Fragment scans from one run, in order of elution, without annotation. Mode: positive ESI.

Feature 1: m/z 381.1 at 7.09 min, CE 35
mz,intensity
311.3,12
312.0,100
313.1,17
314.0,9

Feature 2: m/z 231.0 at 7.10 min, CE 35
mz,intensity
70.1,31
124.1,8
142.2,100
143.2,28
170.2,6
171.2,10
185.2,13
186.2,45
188.1,13
212.3,11
214.2,13
214.9,5
221.2,11

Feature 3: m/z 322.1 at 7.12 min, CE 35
mz,intensity
158.0,7
176.1,11
193.1,100
194.2,6
233.2,4
304.2,6

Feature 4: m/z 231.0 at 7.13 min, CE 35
mz,intensity
70.1,14
81.2,9
111.8,6
114.1,10
126.2,7
127.1,6
128.0,4
132.1,6
142.1,100
143.4,19
184.2,6
184.9,12
186.1,32
187.6,7
212.2,24
213.2,18
214.1,7

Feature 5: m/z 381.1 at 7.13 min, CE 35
mz,intensity
312.0,100
313.1,14
314.1,12

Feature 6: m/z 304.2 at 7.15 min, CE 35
mz,intensity
175.1,100
176.3,7
215.1,8
286.2,7

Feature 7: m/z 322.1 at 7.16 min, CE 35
mz,intensity
158.1,6
176.1,11
193.1,100
194.1,7
233.2,4
304.2,6

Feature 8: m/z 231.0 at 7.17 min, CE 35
mz,intensity
70.0,28
125.9,8
128.1,12
142.0,100
143.0,17
169.9,10
173.2,7
183.6,7
186.2,21
187.2,10
188.0,14
194.3,14
211.7,6
212.3,16
213.1,18

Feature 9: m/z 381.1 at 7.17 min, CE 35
mz,intensity
312.0,100
313.1,13
314.1,9

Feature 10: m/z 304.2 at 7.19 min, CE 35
mz,intensity
157.2,4
175.1,100
176.2,7
215.1,7
286.2,6

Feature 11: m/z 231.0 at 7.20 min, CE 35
mz,intensity
70.1,33
99.2,6
102.2,5
115.2,9
116.3,7
128.2,8
133.0,8
142.3,100
143.1,5
144.2,7
151.0,8
170.2,68
171.1,18
172.2,16
186.2,47
186.9,9
189.0,4
194.2,17
200.2,7
204.3,4
212.2,26
214.1,14

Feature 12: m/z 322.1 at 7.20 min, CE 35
mz,intensity
158.1,7
176.1,11
193.1,100
194.1,6
233.1,5
304.2,6

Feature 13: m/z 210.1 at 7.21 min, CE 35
mz,intensity
175.0,6
193.0,100
194.1,4

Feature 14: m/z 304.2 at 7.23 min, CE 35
mz,intensity
175.1,100
176.2,7
215.2,8
286.2,6

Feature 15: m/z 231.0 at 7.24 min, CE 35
mz,intensity
70.3,14
86.2,9
114.0,5
119.1,4
124.1,6
127.3,14
128.2,9
142.1,100
143.2,7
170.1,6
171.0,8
183.4,7
185.2,7
186.1,22
187.2,10
194.1,10
195.2,7
211.1,5
212.2,14
213.2,14
213.9,10

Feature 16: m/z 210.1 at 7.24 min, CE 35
mz,intensity
175.0,7
193.0,100

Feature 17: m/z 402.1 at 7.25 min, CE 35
mz,intensity
116.1,10
127.1,13
130.2,20
188.1,11
193.1,34
195.1,13
205.0,100
206.2,19
209.4,34
210.2,46
240.3,58
251.5,10
267.4,10
268.2,15
269.2,11
270.5,17
284.1,12
302.0,18
328.5,17
360.2,10
366.6,30
384.2,12

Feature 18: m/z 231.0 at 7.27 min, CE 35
mz,intensity
70.0,29
103.1,6
114.2,4
115.9,7
124.3,8
126.3,4
132.3,4
142.1,100
143.2,11
175.9,8
183.3,14
184.4,12
186.3,27
202.1,6
204.0,5
212.3,11
213.1,15
214.1,12

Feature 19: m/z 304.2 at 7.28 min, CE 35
mz,intensity
175.1,100
176.2,7
215.2,7
286.2,6

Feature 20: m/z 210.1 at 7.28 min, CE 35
mz,intensity
175.1,7
193.0,100

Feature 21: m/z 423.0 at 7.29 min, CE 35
mz,intensity
231.0,100
390.9,7
404.9,15

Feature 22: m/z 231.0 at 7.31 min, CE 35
mz,intensity
70.1,21
114.1,7
124.0,4
140.0,7
142.1,100
143.2,5
145.2,12
154.4,4
169.9,6
184.3,6
185.3,4
186.1,16
202.1,6
203.4,7
212.1,31
213.2,24

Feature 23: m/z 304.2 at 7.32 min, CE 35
mz,intensity
175.1,100
176.2,7
215.1,7
286.2,8

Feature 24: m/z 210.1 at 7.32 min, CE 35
mz,intensity
175.0,7
192.9,100

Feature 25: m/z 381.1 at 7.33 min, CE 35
mz,intensity
311.9,100
313.0,12
314.0,10

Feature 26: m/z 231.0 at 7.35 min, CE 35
mz,intensity
70.1,15
114.0,9
124.2,9
126.6,9
142.1,100
143.2,15
146.9,5
169.5,6
170.2,13
171.0,10
183.0,6
184.2,6
186.2,19
193.2,5
212.1,10
213.2,7
214.2,19

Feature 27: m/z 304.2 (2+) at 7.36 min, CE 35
mz,intensity
175.1,100
176.2,7
215.2,7
286.2,7

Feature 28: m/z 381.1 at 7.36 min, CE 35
mz,intensity
311.9,100
313.0,16
314.0,11

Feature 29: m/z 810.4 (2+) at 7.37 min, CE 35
mz,intensity
665.9,13
666.5,15
679.8,47
680.5,46
681.5,8
722.6,26
727.8,8
736.4,100
737.1,84
788.1,19
788.9,9
793.6,8
994.4,5
1065.5,11
1066.6,4
1164.5,19
1165.6,14
1166.6,4
1221.6,14
1222.5,6

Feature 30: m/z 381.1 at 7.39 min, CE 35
mz,intensity
311.9,100
313.0,14
313.9,8

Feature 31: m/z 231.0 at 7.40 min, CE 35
mz,intensity
70.1,29
114.2,7
124.1,15
126.4,9
141.1,6
142.1,100
143.1,12
145.5,7
160.4,12
170.0,7
171.1,7
174.4,9
182.2,8
184.5,17
186.1,41
187.1,18
211.2,12
212.2,18
213.1,25
214.1,10
221.9,11
223.2,7

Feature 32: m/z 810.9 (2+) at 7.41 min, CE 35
mz,intensity
666.0,18
680.1,63
681.0,15
722.6,20
727.8,8
736.6,100
737.6,27
788.1,22
789.0,5
793.0,6
793.7,7
1065.6,8
1066.5,4
1164.6,19
1165.6,11
1221.6,10
1222.7,5

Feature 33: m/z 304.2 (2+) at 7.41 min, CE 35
mz,intensity
175.1,100
176.2,7
215.1,8
286.2,8

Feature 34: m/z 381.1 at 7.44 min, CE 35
mz,intensity
312.0,100
313.0,13
314.1,11

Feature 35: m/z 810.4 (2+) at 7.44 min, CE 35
mz,intensity
308.3,5
666.1,30
667.0,7
680.1,99
680.9,10
681.6,6
722.7,21
727.6,6
728.4,5
736.4,100
737.1,100
788.2,24
789.1,6
793.5,15
994.6,9
1065.5,12
1066.6,9
1164.7,31
1165.6,18
1166.7,7
1221.6,13
1222.6,11

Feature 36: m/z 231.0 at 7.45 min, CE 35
mz,intensity
70.1,4
118.9,5
131.0,7
132.2,8
136.2,5
142.2,100
145.3,5
170.2,11
173.2,5
186.2,29
188.1,5
189.1,5
205.9,8
212.2,49
213.2,26
214.6,10

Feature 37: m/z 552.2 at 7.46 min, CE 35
mz,intensity
210.2,7
211.1,10
228.3,13
251.3,11
324.2,100
325.3,34
326.4,12
359.4,4
360.2,6
413.9,10
436.2,8
438.6,16
494.9,5
500.5,9
508.4,5
518.6,10
526.5,7
533.6,5
542.1,12

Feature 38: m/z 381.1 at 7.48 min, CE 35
mz,intensity
312.0,100
313.0,13
314.1,10

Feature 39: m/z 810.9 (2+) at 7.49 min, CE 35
mz,intensity
666.1,16
680.1,58
681.0,14
722.6,14
727.6,5
736.6,100
737.5,16
738.3,5
787.9,7
788.5,8
793.7,6
994.5,4
1065.6,7
1066.6,4
1164.6,19
1165.6,14
1221.6,6
1222.6,6

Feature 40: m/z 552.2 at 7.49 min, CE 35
mz,intensity
210.4,12
211.3,12
243.3,6
309.1,6
324.2,100
325.3,8
326.4,4
359.8,12
423.0,11
438.6,20
446.2,7
455.8,5
471.3,10
482.5,10
485.4,5
494.7,4
533.3,7
536.4,9
542.4,4

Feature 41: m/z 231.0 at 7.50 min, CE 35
mz,intensity
125.1,8
130.3,8
142.1,100
143.1,25
161.1,8
166.2,7
168.0,12
170.1,8
182.6,9
184.1,16
185.1,13
186.2,78
187.3,16
188.0,12
189.1,9
199.1,18
202.2,11
210.9,8
212.2,54
213.2,33
214.4,21
223.1,13

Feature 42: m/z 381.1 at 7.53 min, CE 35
mz,intensity
311.9,100
313.0,13
314.0,8

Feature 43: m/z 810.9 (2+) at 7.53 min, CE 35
mz,intensity
665.9,12
666.5,8
667.1,5
679.9,38
680.6,35
681.5,6
722.8,13
736.6,100
737.5,18
788.2,17
793.7,7
1065.6,8
1066.6,6
1164.6,18
1165.6,12
1166.6,5
1221.6,10
1222.6,7

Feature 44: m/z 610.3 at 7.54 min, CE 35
mz,intensity
195.2,15
236.3,8
365.3,15
366.3,5
368.2,11
397.3,100
398.4,22
436.2,11
448.2,94
449.2,23
450.3,7
577.3,23
578.3,12

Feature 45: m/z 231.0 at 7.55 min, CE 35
mz,intensity
70.0,8
86.1,9
126.0,8
130.2,8
142.1,100
143.2,16
145.4,8
148.1,9
170.2,9
171.1,7
184.0,12
186.1,77
194.1,29
195.2,9
198.3,8
199.3,11
211.7,24
212.3,29
213.3,50
214.3,23
215.2,11
223.2,69

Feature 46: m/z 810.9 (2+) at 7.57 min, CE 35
mz,intensity
665.9,9
666.5,8
679.8,34
680.5,30
681.5,4
722.6,18
736.6,100
737.6,22
788.1,18
789.2,4
793.6,7
1065.5,8
1066.6,5
1164.5,17
1165.5,15
1166.6,4
1221.5,9
1222.6,5

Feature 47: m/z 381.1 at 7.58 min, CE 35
mz,intensity
311.9,100
313.0,12
314.0,10

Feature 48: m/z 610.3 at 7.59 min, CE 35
mz,intensity
195.2,15
236.1,8
348.2,4
365.4,9
366.4,5
368.3,12
396.6,9
397.3,93
398.3,26
399.4,4
436.3,14
448.3,100
449.3,25
450.4,5
577.3,25
578.3,8
592.3,4

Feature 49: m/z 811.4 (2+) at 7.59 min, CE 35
mz,intensity
666.2,16
679.9,37
680.7,28
681.6,5
722.5,8
723.2,8
727.7,7
736.6,100
737.6,21
788.2,17
789.2,4
793.7,9
1065.6,9
1066.6,5
1164.6,17
1165.6,13
1221.6,7
1222.7,7

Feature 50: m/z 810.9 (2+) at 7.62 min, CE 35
mz,intensity
665.9,10
666.5,12
679.9,35
680.6,31
681.6,4
722.7,12
723.6,5
728.2,4
736.6,100
737.6,22
788.1,18
793.6,7
994.5,6
1065.5,8
1066.6,5
1164.5,18
1165.6,9
1166.6,4
1221.6,11
1222.6,5

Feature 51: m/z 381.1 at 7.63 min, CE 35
mz,intensity
311.3,12
312.0,100
313.1,12
314.1,10

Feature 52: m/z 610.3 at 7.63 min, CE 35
mz,intensity
195.2,15
236.3,6
365.2,14
366.3,5
368.2,10
396.5,7
397.3,90
398.3,23
436.2,10
437.2,5
448.3,100
449.3,22
577.3,25
578.4,11

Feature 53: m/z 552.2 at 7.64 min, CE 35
mz,intensity
210.3,4
211.1,6
312.8,7
324.3,100
325.4,9
360.2,5
372.0,5
389.6,7
438.3,24
442.9,12
446.4,6
457.1,5
458.9,9
462.6,17
472.3,11
495.0,10
508.9,7
519.7,7
528.9,5
537.1,11
538.3,6
543.0,9

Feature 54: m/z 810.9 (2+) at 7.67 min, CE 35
mz,intensity
666.1,17
667.0,6
680.1,55
681.1,14
722.6,13
736.6,100
737.6,17
788.1,16
789.0,5
793.5,6
1065.6,6
1164.6,16
1165.6,13
1221.6,10
1222.6,5

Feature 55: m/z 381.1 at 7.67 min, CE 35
mz,intensity
312.0,100
313.0,12
314.0,12

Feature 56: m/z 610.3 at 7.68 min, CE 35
mz,intensity
195.2,16
236.2,8
365.4,14
366.3,6
368.3,14
396.3,5
397.3,97
398.2,24
436.3,16
448.2,100
449.3,29
450.4,4
577.3,28
578.4,7
592.5,4

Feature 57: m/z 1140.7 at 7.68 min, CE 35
mz,intensity
1081.6,100
1082.7,62
1083.8,24
1121.6,37
1122.7,27
1123.7,9

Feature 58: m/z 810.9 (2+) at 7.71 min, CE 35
mz,intensity
308.3,4
666.1,30
667.0,6
680.1,100
681.0,18
722.4,14
723.1,13
727.6,10
736.4,85
737.0,81
738.0,9
788.3,28
793.2,16
794.0,8
994.6,6
1065.5,10
1066.6,8
1164.6,35
1165.6,18
1166.7,8
1221.5,12
1222.5,9

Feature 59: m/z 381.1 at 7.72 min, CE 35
mz,intensity
311.3,14
312.0,100
313.0,12
314.0,11

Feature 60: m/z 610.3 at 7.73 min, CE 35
mz,intensity
195.1,16
236.2,9
365.3,11
368.4,8
396.5,11
397.3,97
398.3,20
434.2,5
436.3,8
448.2,100
449.3,23
450.3,5
577.2,24
578.4,9

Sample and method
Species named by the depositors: Glycine max
Acquired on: LTQ-FT (Thermo Fisher Scientific)
Run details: tissue: green seed; organism: Glycine max; cultivar: Koitozairai
Data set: Comparison of seed metabolites among soybean varieties
